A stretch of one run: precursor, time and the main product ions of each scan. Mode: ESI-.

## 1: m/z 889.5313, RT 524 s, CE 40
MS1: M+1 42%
78.958 | 23,
152.996 | 5,
196.037 | 7,
241.217 | 100,
253.217 | 81,
438.263 | 64,
450.262 | 79

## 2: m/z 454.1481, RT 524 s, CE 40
78.958 | 13,
152.995 | 26,
227.032 | 4,
227.202 | 100,
227.222 | 2,
254.221 | 3,
255.223 | 4,
256.226 | 2

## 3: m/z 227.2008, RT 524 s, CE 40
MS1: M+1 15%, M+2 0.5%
227.149 | 1,
227.201 | 100,
227.257 | 1,
227.264 | 1

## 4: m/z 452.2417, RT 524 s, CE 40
78.958 | 33,
80.962 | 4,
140.010 | 8,
142.015 | 2,
152.995 | 16,
196.037 | 9,
197.041 | 5,
198.042 | 5,
224.032 | 4,
227.201 | 56,
228.205 | 2,
253.217 | 64,
254.220 | 63,
255.223 | 100

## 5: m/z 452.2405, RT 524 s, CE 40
78.958 | 36,
80.962 | 4,
140.011 | 7,
142.015 | 2,
152.995 | 18,
196.037 | 9,
197.041 | 4,
198.041 | 5,
214.048 | 2,
224.032 | 4,
227.201 | 59,
228.205 | 2,
253.217 | 62,
254.220 | 60,
255.223 | 100

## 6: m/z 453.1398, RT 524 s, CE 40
78.958 | 56,
80.962 | 9,
112.984 | 7,
140.010 | 7,
142.015 | 4,
152.995 | 31,
153.998 | 5,
196.037 | 10,
197.041 | 6,
198.042 | 8,
216.053 | 2,
217.950 | 9,
224.032 | 4,
225.036 | 2,
227.201 | 47,
228.204 | 72,
248.962 | 2,
253.217 | 50,
254.220 | 100,
255.223 | 86,
256.226 | 56

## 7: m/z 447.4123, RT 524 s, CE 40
55.009 | 13,
62.005 | 15,
78.958 | 90,
96.968 | 90,
122.000 | 16,
140.011 | 28,
146.960 | 37,
174.955 | 100,
242.943 | 51,
253.218 | 41,
399.810 | 18

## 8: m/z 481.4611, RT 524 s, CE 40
78.958 | 6,
152.995 | 12,
227.033 | 3,
253.217 | 100,
254.221 | 6

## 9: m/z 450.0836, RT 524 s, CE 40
78.958 | 13,
140.011 | 4,
196.037 | 8,
217.953 | 3,
253.217 | 100

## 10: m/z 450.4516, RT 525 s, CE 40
78.958 | 14,
140.011 | 5,
196.037 | 9,
214.048 | 2,
253.217 | 100,
254.220 | 9

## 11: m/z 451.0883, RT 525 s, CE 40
78.958 | 16,
140.011 | 7,
152.995 | 2,
196.037 | 11,
214.048 | 2,
253.217 | 100,
254.221 | 54

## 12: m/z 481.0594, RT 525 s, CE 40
78.958 | 6,
152.995 | 12,
227.032 | 2,
253.217 | 100

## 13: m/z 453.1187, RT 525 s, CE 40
78.958 | 54,
80.962 | 6,
112.984 | 5,
140.011 | 8,
142.015 | 3,
152.995 | 33,
153.998 | 3,
196.037 | 10,
197.041 | 5,
198.042 | 6,
224.032 | 7,
227.201 | 80,
228.204 | 50,
253.217 | 61,
254.220 | 84,
255.223 | 100,
256.226 | 24

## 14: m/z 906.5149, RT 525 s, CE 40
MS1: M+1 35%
78.958 | 11,
88.111 | 3,
112.101 | 2,
152.995 | 29,
224.879 | 5,
227.201 | 86,
228.207 | 3,
253.217 | 6,
358.969 | 3,
455.241 | 100,
455.313 | 4,
781.563 | 3

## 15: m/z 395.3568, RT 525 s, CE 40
78.958 | 3,
110.984 | 2,
185.021 | 3,
227.202 | 100,
228.205 | 6

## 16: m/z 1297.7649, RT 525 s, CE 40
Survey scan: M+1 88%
140.011 | 3,
196.037 | 9,
214.048 | 3,
227.201 | 18,
253.217 | 100,
254.220 | 3,
332.967 | 2,
395.219 | 12,
450.262 | 97,
451.262 | 3,
703.590 | 2,
730.582 | 2,
1046.583 | 2

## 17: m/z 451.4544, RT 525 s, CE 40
78.958 | 22,
140.011 | 6,
152.995 | 3,
196.037 | 9,
197.041 | 3,
227.201 | 4,
253.217 | 36,
254.220 | 100,
255.223 | 3

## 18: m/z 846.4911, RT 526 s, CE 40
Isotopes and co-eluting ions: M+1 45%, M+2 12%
78.958 | 17,
140.011 | 5,
152.995 | 2,
196.037 | 9,
214.048 | 2,
227.201 | 56,
253.217 | 100,
254.221 | 3,
395.220 | 26,
450.262 | 97,
451.267 | 3

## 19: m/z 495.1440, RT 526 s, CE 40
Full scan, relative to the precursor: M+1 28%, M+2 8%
55.015 | 3,
59.012 | 2,
71.013 | 3,
78.958 | 46,
99.924 | 11,
100.932 | 2,
110.984 | 9,
115.920 | 9,
116.927 | 10,
150.979 | 2,
152.995 | 5,
163.895 | 3,
164.903 | 2,
164.995 | 3,
167.010 | 3,
178.883 | 26,
179.891 | 17,
180.899 | 12,
181.906 | 2,
193.907 | 27,
194.879 | 1,
194.915 | 13,
196.894 | 43,
196.915 | 1,
210.910 | 7,
227.201 | 8,
236.925 | 2,
248.925 | 3,
249.933 | 3,
252.921 | 3,
266.937 | 5,
267.233 | 4,
267.944 | 3,
297.242 | 2,
447.125 | 2,
495.145 | 100

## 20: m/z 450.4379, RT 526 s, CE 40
78.958 | 17,
140.011 | 5,
196.037 | 9,
253.217 | 100,
254.221 | 4

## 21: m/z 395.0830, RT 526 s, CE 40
185.021 | 3,
227.202 | 100,
228.205 | 3

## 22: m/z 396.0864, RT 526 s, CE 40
78.958 | 4,
110.984 | 3,
185.021 | 4,
227.202 | 100,
228.205 | 66

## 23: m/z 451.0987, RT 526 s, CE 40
78.958 | 17,
140.011 | 6,
152.995 | 2,
196.037 | 12,
214.048 | 2,
253.217 | 100,
254.221 | 56

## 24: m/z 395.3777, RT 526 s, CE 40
78.958 | 3,
110.984 | 2,
185.021 | 3,
227.201 | 100,
228.205 | 6

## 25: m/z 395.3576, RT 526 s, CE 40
78.958 | 2,
110.984 | 2,
185.021 | 3,
227.201 | 100,
228.205 | 5

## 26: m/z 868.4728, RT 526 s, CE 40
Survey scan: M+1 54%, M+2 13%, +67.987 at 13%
78.958 | 20,
110.984 | 2,
140.011 | 5,
196.037 | 9,
214.048 | 2,
227.201 | 73,
253.217 | 100,
254.220 | 3,
395.220 | 28,
450.262 | 68,
451.266 | 2,
868.472 | 10

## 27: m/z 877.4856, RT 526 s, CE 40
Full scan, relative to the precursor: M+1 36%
78.958 | 8,
91.888 | 3,
108.085 | 3,
134.955 | 4,
152.995 | 10,
224.878 | 5,
227.202 | 4,
238.289 | 3,
253.217 | 100,
306.207 | 3,
481.185 | 3,
481.257 | 82,
481.329 | 6,
482.262 | 5,
542.213 | 3,
670.672 | 4,
694.005 | 3

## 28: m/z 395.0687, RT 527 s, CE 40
78.958 | 2,
185.021 | 3,
227.201 | 100,
228.205 | 3

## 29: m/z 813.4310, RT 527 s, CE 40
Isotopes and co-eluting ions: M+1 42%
78.958 | 4,
110.984 | 3,
185.021 | 3,
217.919 | 3,
227.201 | 100,
228.205 | 2,
395.220 | 37,
813.431 | 6

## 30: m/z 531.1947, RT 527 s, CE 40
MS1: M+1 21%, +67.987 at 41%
78.958 | 6,
110.984 | 3,
112.984 | 3,
167.011 | 4,
185.021 | 2,
218.108 | 3,
227.201 | 100,
228.205 | 2,
395.220 | 42,
463.206 | 20

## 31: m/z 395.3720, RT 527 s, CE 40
78.958 | 3,
110.984 | 2,
185.021 | 3,
227.201 | 100,
228.205 | 4

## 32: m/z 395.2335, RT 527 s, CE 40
78.958 | 2,
110.984 | 2,
185.021 | 3,
227.201 | 100,
228.205 | 6

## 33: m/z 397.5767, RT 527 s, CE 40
78.958 | 4,
79.956 | 3,
96.959 | 23,
110.984 | 4,
219.141 | 3,
227.201 | 73,
228.205 | 56,
229.207 | 100,
230.209 | 4

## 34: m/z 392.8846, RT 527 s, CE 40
78.958 | 7,
110.984 | 6,
167.011 | 5,
185.021 | 3,
217.937 | 12,
217.964 | 10,
225.186 | 100,
325.184 | 4

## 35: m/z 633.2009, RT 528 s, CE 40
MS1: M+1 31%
78.958 | 100,
92.892 | 2,
96.968 | 4,
152.904 | 5,
152.995 | 43,
163.016 | 3,
194.915 | 8,
208.930 | 12,
224.877 | 3,
227.202 | 4,
233.962 | 19,
242.935 | 2,
249.957 | 5,
250.965 | 7,
253.217 | 10,
264.979 | 3,
265.952 | 3,
267.234 | 3,
290.997 | 8,
307.999 | 58,
326.010 | 10,
351.988 | 29,
362.989 | 2,
405.117 | 2,
407.220 | 17,
517.225 | 6,
545.223 | 3,
546.293 | 3,
577.212 | 8,
615.301 | 2

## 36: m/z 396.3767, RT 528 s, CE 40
78.958 | 3,
110.984 | 3,
185.021 | 2,
227.201 | 32,
228.205 | 100,
229.207 | 4

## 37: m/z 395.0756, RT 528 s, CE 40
78.958 | 2,
185.021 | 2,
227.201 | 100,
228.205 | 2

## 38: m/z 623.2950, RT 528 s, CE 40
78.958 | 52,
96.968 | 6,
152.995 | 100,
171.005 | 4,
217.930 | 17,
253.217 | 27,
254.220 | 3,
407.220 | 20,
450.265 | 5,
560.268 | 4,
561.295 | 11,
592.291 | 2

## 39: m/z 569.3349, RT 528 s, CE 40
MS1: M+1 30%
78.958 | 36,
96.968 | 4,
152.995 | 38,
153.999 | 2,
171.006 | 3,
217.868 | 3,
217.905 | 8,
217.942 | 3,
227.201 | 17,
228.204 | 5,
253.186 | 3,
253.217 | 100,
253.248 | 3,
254.220 | 4,
287.081 | 3,
537.266 | 9,
541.307 | 5,
569.343 | 35

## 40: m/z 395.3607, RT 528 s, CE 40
78.958 | 3,
110.984 | 2,
185.021 | 2,
217.882 | 2,
227.202 | 100,
228.205 | 4

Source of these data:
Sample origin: Edwardsiella tarda
Acquired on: Agilent 6470A
Strain: ATCC 15947
Time: 5 h
Material: Bacterial cells
Treatment: control (no arginine)
Medium: M9 minimal medium
Run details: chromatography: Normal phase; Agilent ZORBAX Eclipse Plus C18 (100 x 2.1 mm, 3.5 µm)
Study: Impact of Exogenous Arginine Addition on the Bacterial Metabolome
